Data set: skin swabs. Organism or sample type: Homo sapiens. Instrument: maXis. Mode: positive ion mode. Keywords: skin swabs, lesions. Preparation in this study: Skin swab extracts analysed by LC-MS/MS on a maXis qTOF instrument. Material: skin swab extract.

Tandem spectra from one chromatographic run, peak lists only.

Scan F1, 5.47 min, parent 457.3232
133.103 / 9.4
145.109 / 10.1
153.089 / 20.0
163.148 / 9.5
177.167 / 9.7
187.147 / 31.2
188.151 / 9.5
189.166 / 10.8
191.173 / 10.4
201.166 / 9.5
223.164 / 13.0
230.162 / 8.9
237.191 / 12.1
247.173 / 13.8
248.170 / 14.4
273.245 / 8.4
275.201 / 11.7
351.307 / 9.4
355.268 / 10.4
375.306 / 20.5
393.314 / 58.6
411.326 / 100.0
412.334 / 13.5
421.312 / 12.6
437.303 / 8.6
439.323 / 54.7
440.316 / 20.3
441.337 / 8.2

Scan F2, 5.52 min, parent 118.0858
76.002 / 15.1
113.964 / 18.1
118.089 / 100.0

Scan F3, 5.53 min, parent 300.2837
109.108 / 10.2
131.091 / 14.5
133.098 / 22.4
141.092 / 10.5
155.093 / 9.7
159.120 / 7.5
173.128 / 8.3
177.111 / 11.3
179.109 / 8.7
181.121 / 11.4
195.098 / 6.9
198.114 / 9.2
201.100 / 9.0
210.155 / 6.2
211.150 / 7.9
220.092 / 7.7
224.157 / 17.6
240.232 / 63.0
241.238 / 18.0
253.194 / 100.0
254.200 / 20.0
255.194 / 8.7
256.215 / 8.3
281.191 / 9.9
282.283 / 13.4
283.166 / 9.6
284.090 / 14.1
298.304 / 10.2

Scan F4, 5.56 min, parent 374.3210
171.102 / 4.6
245.215 / 3.3
255.231 / 100.0
256.236 / 15.2
319.221 / 3.1
330.164 / 3.1
374.324 / 97.5

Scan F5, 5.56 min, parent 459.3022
89.061 / 65.1
130.085 / 63.1
133.091 / 35.9
133.103 / 37.3
145.088 / 40.7
187.146 / 33.5
195.139 / 50.2
198.194 / 37.8
203.169 / 33.0
218.124 / 34.9
227.198 / 43.5
239.103 / 58.8
247.167 / 44.0
253.190 / 38.3
305.068 / 35.9
315.220 / 39.7
316.233 / 36.4
375.161 / 45.0
377.188 / 32.1
377.292 / 34.4
389.195 / 33.5
398.103 / 63.6
398.290 / 44.0
399.128 / 32.5
418.150 / 36.8
441.300 / 100.0
442.304 / 70.8
457.349 / 34.4

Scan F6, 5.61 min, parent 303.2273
121.102 / 10.4
123.122 / 19.5
125.093 / 12.5
126.149 / 13.4
129.095 / 9.6
131.083 / 8.6
131.925 / 10.7
135.078 / 8.6
147.117 / 25.6
149.137 / 13.4
163.150 / 9.5
167.146 / 13.5
173.133 / 10.0
179.108 / 12.3
193.120 / 9.1
199.144 / 8.8
200.114 / 12.4
233.156 / 16.9
237.880 / 11.0
240.232 / 33.7
241.233 / 15.2
242.234 / 12.0
257.228 / 34.5
274.190 / 9.2
285.174 / 10.3
301.212 / 7.8
301.284 / 23.1
303.228 / 100.0

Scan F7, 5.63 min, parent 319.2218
107.072 / 11.3
117.076 / 9.6
123.114 / 10.2
135.117 / 16.2
149.131 / 15.6
151.111 / 11.8
159.116 / 8.2
184.123 / 9.3
203.146 / 8.2
213.167 / 8.6
214.180 / 8.7
231.130 / 9.6
245.228 / 8.7
255.216 / 20.5
256.225 / 14.7
257.225 / 12.5
258.279 / 37.8
271.204 / 11.1
272.167 / 8.8
273.220 / 41.1
274.221 / 12.5
277.255 / 13.2
295.682 / 15.2
301.215 / 14.2
303.209 / 10.4
317.215 / 14.7
317.695 / 19.2
319.226 / 100.0

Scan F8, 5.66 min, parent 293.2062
161.098 / 22.1
161.129 / 21.6
190.861 / 5.2
212.153 / 39.9
233.067 / 56.9
244.839 / 5.5
291.192 / 47.4
293.209 / 100.0

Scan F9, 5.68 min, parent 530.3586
103.074 / 54.2
135.080 / 44.6
173.113 / 31.6
175.131 / 45.2
177.118 / 35.0
189.982 / 45.8
211.214 / 62.2
215.016 / 79.7
215.123 / 50.3
227.759 / 31.6
242.108 / 30.5
250.190 / 45.8
266.139 / 32.8
275.191 / 30.5
293.193 / 46.9
327.198 / 68.3
337.258 / 49.2
371.291 / 31.1
385.240 / 38.4
390.324 / 33.3
409.057 / 34.5
470.060 / 36.7
489.007 / 30.5
506.336 / 52.6
527.329 / 100.0
528.215 / 34.5
528.271 / 32.2
528.328 / 33.3

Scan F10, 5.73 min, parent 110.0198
88.003 / 38.7
92.010 / 6.8
110.022 / 100.0

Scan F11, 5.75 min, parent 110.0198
89.509 / 81.0
97.517 / 38.8
98.513 / 100.0
110.021 / 90.9

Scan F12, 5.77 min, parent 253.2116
81.065 / 29.7
99.116 / 20.8
121.957 / 25.3
122.106 / 26.8
143.106 / 24.2
148.122 / 24.2
151.114 / 38.7
157.127 / 33.4
164.040 / 52.4
183.146 / 29.4
193.013 / 21.6
199.162 / 30.5
217.195 / 90.3
219.213 / 25.7
235.210 / 100.0
235.245 / 32.3
236.225 / 27.1
236.277 / 16.0

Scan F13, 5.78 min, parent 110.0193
86.008 / 59.4
87.042 / 13.5
99.015 / 100.0

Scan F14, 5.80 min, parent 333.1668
109.096 / 4.4
167.103 / 9.1
190.164 / 8.1
191.070 / 7.7
198.119 / 10.2
227.194 / 11.9
249.187 / 8.7
253.213 / 100.0
254.218 / 14.8
285.191 / 5.0
287.184 / 8.4
287.209 / 7.6
292.155 / 14.3
294.216 / 7.1
294.238 / 7.5
311.185 / 8.3
315.191 / 10.9
317.209 / 23.4
318.203 / 11.8
331.223 / 7.8
331.266 / 9.0
331.316 / 6.8

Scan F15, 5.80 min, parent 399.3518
85.107 / 5.6
154.932 / 8.2
228.100 / 8.9
256.225 / 4.2
258.131 / 4.6
281.246 / 23.0
290.216 / 6.5
294.285 / 7.0
296.295 / 100.0
297.296 / 46.1
298.309 / 10.3
321.335 / 6.5
341.211 / 17.5
342.218 / 6.8
356.162 / 6.0
357.200 / 7.2
358.142 / 6.7
363.248 / 8.1
379.309 / 3.9
379.369 / 4.6
380.213 / 6.8
381.235 / 4.2
382.236 / 5.6
397.299 / 5.2
397.348 / 5.3

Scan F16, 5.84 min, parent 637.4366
89.060 / 13.7
115.072 / 4.7
133.083 / 10.4
164.115 / 5.7
166.096 / 6.1
179.100 / 5.9
187.083 / 5.9
187.135 / 4.3
240.115 / 4.5
254.244 / 4.7
255.211 / 5.9
256.222 / 5.0
276.154 / 4.6
293.181 / 5.1
310.208 / 4.7
311.198 / 4.9
319.226 / 100.0
320.235 / 19.5
352.228 / 4.5
441.021 / 5.7
481.262 / 6.0
558.788 / 4.9
576.885 / 5.9
629.921 / 5.3
634.961 / 5.3
635.389 / 20.9
635.427 / 15.6
635.545 / 6.0

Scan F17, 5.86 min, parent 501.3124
95.087 / 8.9
111.083 / 8.9
161.131 / 12.5
175.146 / 19.0
185.139 / 8.3
187.147 / 42.0
188.149 / 13.2
189.166 / 17.2
201.164 / 8.5
213.165 / 7.5
221.144 / 8.6
223.146 / 8.4
283.185 / 8.3
306.883 / 7.3
391.309 / 8.0
395.292 / 17.5
397.297 / 8.1
409.309 / 32.9
413.310 / 14.3
419.296 / 18.2
437.307 / 18.0
439.317 / 9.1
455.322 / 18.2
481.372 / 11.4
482.365 / 9.7
484.322 / 7.3
498.401 / 14.8
501.317 / 100.0

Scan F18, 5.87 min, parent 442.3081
111.083 / 8.4
135.117 / 7.7
189.159 / 5.6
193.156 / 6.3
203.180 / 6.3
206.170 / 7.0
217.159 / 5.9
257.220 / 5.8
283.178 / 6.6
283.241 / 7.6
299.184 / 5.1
315.189 / 5.5
326.251 / 8.5
335.098 / 5.6
341.283 / 8.0
352.251 / 6.3
355.159 / 8.9
358.296 / 8.6
359.181 / 5.6
377.136 / 5.7
385.168 / 7.6
388.254 / 6.7
398.177 / 10.7
403.185 / 5.0
409.230 / 7.6
428.176 / 7.2
431.254 / 5.4
442.310 / 100.0

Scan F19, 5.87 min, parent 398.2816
80.950 / 18.5
86.032 / 29.4
143.086 / 36.4
259.239 / 33.2
271.163 / 20.3
281.241 / 49.6
291.218 / 16.8
296.299 / 19.6
296.772 / 13.3
297.267 / 11.2
298.918 / 14.7
328.139 / 24.8
335.183 / 12.9
341.207 / 17.8
341.285 / 19.6
353.173 / 13.6
355.285 / 14.3
357.153 / 23.1
358.139 / 21.3
359.027 / 27.6
363.187 / 21.0
372.171 / 17.1
379.308 / 100.0
381.363 / 17.5
382.249 / 16.8
386.203 / 29.7
396.252 / 29.4
396.279 / 23.8

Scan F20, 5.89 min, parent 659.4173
87.045 / 35.1
101.091 / 37.1
103.079 / 31.3
110.039 / 32.4
141.125 / 37.5
142.941 / 34.0
175.101 / 39.4
228.118 / 35.9
231.118 / 40.2
270.249 / 71.0
297.075 / 30.5
301.219 / 39.8
323.193 / 47.5
337.177 / 36.7
339.154 / 36.7
339.195 / 36.3
341.211 / 100.0
354.169 / 36.3
357.197 / 37.5
357.263 / 46.7
358.998 / 31.7
439.229 / 30.9
455.365 / 31.3
560.419 / 55.2
561.417 / 29.7
581.869 / 41.7
595.841 / 39.0
640.461 / 85.7

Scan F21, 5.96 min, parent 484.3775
85.114 / 5.1
89.062 / 6.6
95.085 / 5.2
99.122 / 5.0
111.118 / 4.6
117.095 / 6.2
133.084 / 9.9
141.166 / 3.6
177.110 / 4.3
185.192 / 8.0
221.135 / 8.3
229.192 / 3.8
229.219 / 9.8
240.236 / 4.9
241.242 / 4.9
273.248 / 3.5
277.194 / 4.0
322.234 / 3.8
327.202 / 19.5
328.941 / 5.8
353.111 / 3.7
423.337 / 5.0
424.338 / 4.2
467.359 / 100.0
468.362 / 23.1
468.412 / 5.8
469.361 / 4.7
481.265 / 7.2

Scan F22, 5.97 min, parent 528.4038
89.065 / 3.0
131.107 / 3.8
133.087 / 10.1
177.115 / 14.6
188.128 / 3.2
193.055 / 5.0
205.147 / 3.1
221.139 / 3.8
242.248 / 3.1
251.147 / 3.1
254.253 / 3.2
273.199 / 3.9
273.246 / 5.6
326.251 / 3.0
337.239 / 3.7
370.187 / 3.0
371.225 / 4.4
377.216 / 3.2
392.079 / 3.5
405.247 / 3.3
411.252 / 3.5
464.339 / 3.1
507.314 / 3.4
511.386 / 29.6
512.385 / 10.1
526.364 / 3.8
526.858 / 4.2
528.407 / 100.0

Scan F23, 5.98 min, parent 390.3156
212.238 / 5.4
240.232 / 100.0
241.235 / 14.6
346.292 / 3.6
362.328 / 5.2
390.320 / 49.2

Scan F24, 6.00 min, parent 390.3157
212.237 / 5.3
240.232 / 100.0
241.237 / 15.5
362.326 / 6.4
390.320 / 50.9

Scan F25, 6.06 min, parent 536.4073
254.248 / 100.0
255.251 / 14.1
492.387 / 11.4
493.393 / 4.0

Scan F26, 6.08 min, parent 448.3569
212.236 / 3.2
254.248 / 100.0
255.250 / 21.5

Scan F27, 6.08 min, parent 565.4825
240.238 / 3.2
272.260 / 3.8
293.211 / 9.3
294.240 / 100.0
295.245 / 11.5
335.271 / 3.8
361.237 / 5.4
562.391 / 6.7
563.410 / 4.0

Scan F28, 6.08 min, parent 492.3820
89.060 / 4.8
121.066 / 5.5
169.082 / 3.7
177.111 / 5.9
190.120 / 4.1
205.143 / 3.8
227.125 / 3.5
230.159 / 4.1
235.155 / 4.2
254.249 / 100.0
255.249 / 21.9
255.294 / 4.0
269.146 / 3.6
327.193 / 4.9
358.215 / 3.5
360.219 / 3.4
373.203 / 16.4
415.211 / 4.0
421.222 / 5.4
422.254 / 4.3
428.189 / 3.5
448.359 / 4.7
452.161 / 5.8
453.158 / 15.5
459.276 / 3.6
482.286 / 4.3
490.371 / 3.6
492.386 / 14.4

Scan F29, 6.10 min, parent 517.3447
89.058 / 20.4
123.114 / 20.4
137.964 / 22.5
159.101 / 22.3
161.149 / 31.4
187.148 / 34.9
203.181 / 33.7
206.156 / 21.8
233.192 / 29.8
235.172 / 25.9
245.169 / 24.8
247.171 / 43.4
333.243 / 22.7
378.201 / 22.7
393.307 / 24.5
403.232 / 29.3
421.309 / 25.2
425.339 / 21.1
457.328 / 100.0
458.329 / 26.1
471.343 / 99.6
472.346 / 31.0
499.325 / 28.9
499.350 / 34.2
500.353 / 32.8
514.374 / 24.5
515.328 / 22.3
515.365 / 49.1

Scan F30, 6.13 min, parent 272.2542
97.102 / 30.0
106.036 / 27.2
111.127 / 7.4
157.102 / 20.2
179.039 / 22.2
217.197 / 16.3
236.211 / 27.2
254.246 / 31.9
256.231 / 18.3
270.316 / 100.0

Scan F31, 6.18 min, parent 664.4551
117.090 / 11.5
133.089 / 9.8
134.087 / 12.9
164.078 / 11.5
175.097 / 13.6
191.134 / 11.6
194.088 / 11.7
201.123 / 10.1
274.170 / 13.0
278.195 / 14.6
325.219 / 38.2
326.216 / 17.6
334.151 / 9.6
341.160 / 11.3
341.208 / 11.4
342.208 / 14.1
343.224 / 100.0
344.231 / 21.4
370.173 / 10.4
516.387 / 28.6
517.401 / 13.0
536.340 / 9.5
624.839 / 9.7
638.378 / 10.0
647.426 / 10.0
661.387 / 11.3
662.440 / 12.8
664.458 / 85.3

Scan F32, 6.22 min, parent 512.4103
89.059 / 8.0
117.087 / 4.1
121.060 / 5.1
133.085 / 9.1
191.151 / 6.2
193.049 / 9.7
215.016 / 5.5
227.204 / 6.3
228.904 / 5.7
229.122 / 4.2
229.196 / 4.7
249.167 / 4.7
268.190 / 5.7
271.195 / 4.2
308.234 / 6.1
385.299 / 14.1
403.200 / 4.9
429.251 / 4.2
429.319 / 100.0
430.318 / 55.2
431.311 / 17.0
465.052 / 5.5
466.251 / 4.9
492.375 / 4.8
495.382 / 4.4
496.402 / 10.5
510.305 / 14.4
512.409 / 16.6

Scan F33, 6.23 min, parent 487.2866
89.060 / 3.8
133.085 / 14.7
167.079 / 5.3
176.148 / 3.3
177.109 / 8.1
227.205 / 3.8
239.148 / 13.9
301.266 / 3.5
363.301 / 4.1
407.335 / 100.0
408.341 / 36.6
409.339 / 7.4
441.266 / 3.2
471.322 / 4.7

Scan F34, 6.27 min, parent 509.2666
87.041 / 4.2
173.088 / 4.2
209.133 / 3.2
386.302 / 3.4
415.189 / 3.6
429.318 / 100.0
430.319 / 34.7
431.322 / 13.4
476.285 / 3.6
507.311 / 14.6

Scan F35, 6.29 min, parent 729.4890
133.089 / 8.9
227.201 / 100.0
228.204 / 12.6
727.459 / 12.1
729.496 / 22.0

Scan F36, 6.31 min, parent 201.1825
85.108 / 9.9
89.063 / 12.1
103.079 / 11.7
123.120 / 9.3
125.138 / 10.3
139.107 / 7.9
145.123 / 7.9
159.006 / 11.6
162.983 / 5.7
201.186 / 100.0

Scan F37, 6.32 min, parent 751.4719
90.080 / 13.9
100.114 / 16.3
132.074 / 17.3
133.086 / 37.5
134.087 / 13.8
147.084 / 16.6
175.097 / 14.1
177.115 / 24.0
178.120 / 13.6
190.126 / 18.1
205.139 / 14.1
205.167 / 15.8
247.213 / 14.1
248.211 / 20.5
249.201 / 15.5
291.232 / 18.1
490.378 / 14.8
613.358 / 15.0
619.300 / 29.7
622.789 / 17.0
623.359 / 18.3
649.692 / 20.3
663.458 / 15.8
722.337 / 15.5
748.539 / 28.1
748.570 / 21.9
749.392 / 15.5
749.501 / 100.0

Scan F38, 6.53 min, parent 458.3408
85.101 / 4.8
121.065 / 10.5
133.086 / 15.1
165.090 / 14.6
166.090 / 4.9
177.113 / 3.2
191.147 / 3.4
193.159 / 3.0
209.121 / 3.1
236.172 / 3.3
247.209 / 3.6
271.158 / 5.9
291.232 / 8.9
315.179 / 46.2
316.184 / 7.1
411.318 / 4.0
441.318 / 100.0
442.322 / 26.1

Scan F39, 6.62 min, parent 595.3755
129.095 / 4.0
131.072 / 4.6
133.082 / 3.8
134.098 / 4.0
184.074 / 4.2
185.163 / 4.5
193.052 / 5.2
198.186 / 4.7
199.170 / 5.7
215.198 / 5.7
218.074 / 4.2
227.196 / 6.2
229.058 / 4.3
282.282 / 3.8
304.037 / 4.9
317.210 / 4.4
321.249 / 4.1
387.167 / 4.5
418.253 / 4.3
433.232 / 4.7
491.517 / 5.8
495.254 / 4.7
519.139 / 4.2
534.415 / 3.9
547.334 / 5.5
575.412 / 5.2
592.468 / 4.3
595.382 / 100.0

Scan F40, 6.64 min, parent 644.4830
103.074 / 26.6
133.088 / 100.0
133.124 / 38.5
145.126 / 26.6
201.798 / 41.9
211.144 / 35.0
228.121 / 47.3
243.104 / 24.2
257.112 / 29.6
261.216 / 65.8
286.128 / 39.2
301.264 / 35.8
303.262 / 32.7
306.238 / 26.9
311.158 / 46.2
367.230 / 38.1
373.147 / 24.6
389.241 / 30.8
464.324 / 34.2
501.724 / 30.4
533.327 / 27.7
583.450 / 46.9
589.646 / 30.4
627.383 / 61.1
627.474 / 71.9
628.480 / 33.8
641.437 / 35.4
642.398 / 58.1

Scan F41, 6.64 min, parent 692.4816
87.084 / 51.6
89.059 / 34.1
133.083 / 63.0
173.140 / 28.2
177.110 / 53.3
192.119 / 33.8
199.043 / 39.4
231.233 / 30.3
261.220 / 77.0
276.234 / 29.3
288.236 / 35.5
296.221 / 28.9
305.245 / 84.7
325.123 / 36.9
343.212 / 30.3
363.246 / 30.3
383.127 / 30.0
391.224 / 30.0
487.151 / 28.2
492.280 / 28.6
499.264 / 35.5
547.352 / 41.5
632.443 / 36.2
675.473 / 100.0
683.371 / 37.3
689.482 / 52.2
690.097 / 28.2
690.469 / 31.7

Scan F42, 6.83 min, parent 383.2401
85.101 / 3.6
97.107 / 3.1
107.071 / 100.0
108.072 / 3.6
109.070 / 3.7
165.092 / 3.7
177.113 / 6.3
187.027 / 14.5
233.087 / 5.9
271.132 / 3.4
303.223 / 3.4
303.293 / 18.1
304.298 / 5.8
318.260 / 3.5
381.326 / 8.6

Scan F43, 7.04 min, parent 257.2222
153.123 / 90.8
162.100 / 22.2
176.148 / 66.7
188.876 / 16.7
210.002 / 88.9
210.101 / 50.9
214.095 / 63.9
216.128 / 100.0
241.210 / 15.7
242.801 / 10.2

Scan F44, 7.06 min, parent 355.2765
75.025 / 2.6
95.018 / 1.5
95.081 / 2.0
99.062 / 3.7
111.068 / 1.3
113.093 / 1.2
114.079 / 1.2
115.077 / 2.0
121.088 / 1.8
127.081 / 1.8
129.074 / 2.2
139.144 / 2.4
143.092 / 2.4
245.231 / 1.7
281.148 / 1.8
295.281 / 2.1
296.282 / 0.7
313.290 / 5.5
331.298 / 8.8
331.340 / 2.5
332.305 / 4.2
336.197 / 0.8
341.196 / 1.7
345.216 / 0.9
349.322 / 1.3
352.049 / 1.6
353.267 / 1.6
355.281 / 100.0

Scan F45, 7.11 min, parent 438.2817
89.062 / 7.2
97.120 / 5.9
128.157 / 7.6
129.126 / 9.2
133.087 / 15.8
161.131 / 8.5
179.109 / 6.8
191.178 / 9.1
201.164 / 7.5
203.175 / 16.4
217.194 / 12.9
229.214 / 5.4
231.211 / 5.5
247.170 / 11.6
249.178 / 7.8
255.160 / 5.9
256.110 / 5.4
263.182 / 5.7
283.209 / 5.3
289.161 / 6.9
295.238 / 5.9
329.185 / 9.9
329.695 / 15.3
343.200 / 6.8
393.353 / 8.3
405.322 / 6.6
422.348 / 5.6
438.288 / 100.0

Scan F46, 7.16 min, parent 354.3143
77.008 / 10.7
119.086 / 14.8
127.152 / 8.8
129.070 / 10.3
154.990 / 13.2
157.010 / 12.2
171.119 / 10.7
197.142 / 13.5
201.155 / 13.7
223.009 / 10.9
228.119 / 26.6
293.265 / 8.5
295.286 / 28.3
311.208 / 13.1
312.157 / 13.2
313.147 / 11.9
313.293 / 51.1
319.051 / 11.0
320.016 / 8.5
329.163 / 10.3
331.158 / 10.7
331.268 / 11.5
331.302 / 93.0
332.297 / 8.1
336.302 / 11.5
349.332 / 8.8
352.225 / 10.6
354.317 / 100.0

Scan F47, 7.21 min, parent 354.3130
85.103 / 12.0
97.048 / 22.5
113.076 / 9.3
113.134 / 13.2
127.098 / 11.8
129.072 / 12.1
135.083 / 10.2
142.027 / 10.2
201.023 / 16.0
228.118 / 6.2
229.123 / 7.1
233.095 / 7.7
237.206 / 6.3
238.218 / 9.7
242.052 / 8.3
249.039 / 10.5
264.251 / 12.0
279.101 / 7.3
295.275 / 17.1
310.304 / 10.7
310.357 / 12.2
311.182 / 6.9
313.297 / 13.4
331.300 / 38.7
336.211 / 8.9
336.313 / 9.6
349.310 / 6.9
354.315 / 100.0

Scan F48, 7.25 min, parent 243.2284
95.084 / 75.2
113.957 / 76.7
154.993 / 100.0
159.112 / 69.1
200.992 / 45.9
204.186 / 42.9
205.198 / 88.7
206.204 / 38.3
224.203 / 72.2
227.213 / 70.7

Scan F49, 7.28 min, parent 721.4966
89.061 / 5.4
101.077 / 3.1
147.118 / 3.0
201.809 / 3.1
212.149 / 3.0
219.163 / 2.7
251.163 / 4.0
263.186 / 3.8
277.213 / 2.7
289.204 / 2.3
309.189 / 4.0
348.194 / 2.3
419.191 / 3.7
461.263 / 2.9
464.013 / 3.4
485.343 / 2.6
543.337 / 2.4
553.741 / 2.9
566.805 / 3.1
616.299 / 3.1
632.637 / 3.8
647.904 / 2.9
694.959 / 3.5
718.432 / 3.1
719.495 / 18.9
719.870 / 2.9
719.949 / 2.5
721.506 / 100.0

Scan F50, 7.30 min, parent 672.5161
85.103 / 17.1
89.062 / 14.0
99.121 / 17.5
128.152 / 22.7
147.105 / 22.9
148.108 / 16.6
156.056 / 16.6
177.111 / 13.8
198.011 / 16.3
219.153 / 14.3
223.152 / 18.0
228.123 / 100.0
228.153 / 14.2
253.168 / 14.8
259.160 / 18.6
299.201 / 13.7
327.229 / 15.8
342.212 / 16.8
385.243 / 17.3
545.306 / 16.1
612.712 / 16.0
643.401 / 15.8
653.565 / 13.5
654.497 / 15.5
655.496 / 28.8
669.388 / 17.5
669.485 / 18.1
670.471 / 15.8

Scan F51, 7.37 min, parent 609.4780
121.098 / 3.1
125.137 / 5.3
135.055 / 3.9
135.116 / 3.6
135.147 / 3.3
147.106 / 4.2
149.135 / 3.5
176.151 / 3.2
177.166 / 9.5
189.166 / 8.3
192.127 / 3.1
221.143 / 3.4
259.243 / 100.0
260.248 / 12.6
287.238 / 11.7
288.257 / 4.5
305.247 / 56.2
306.250 / 8.6
346.274 / 5.2
351.230 / 3.4
511.304 / 3.6
513.304 / 3.2
524.301 / 3.6
535.323 / 5.6
554.350 / 4.4
606.406 / 7.1
606.897 / 5.7
607.387 / 8.3
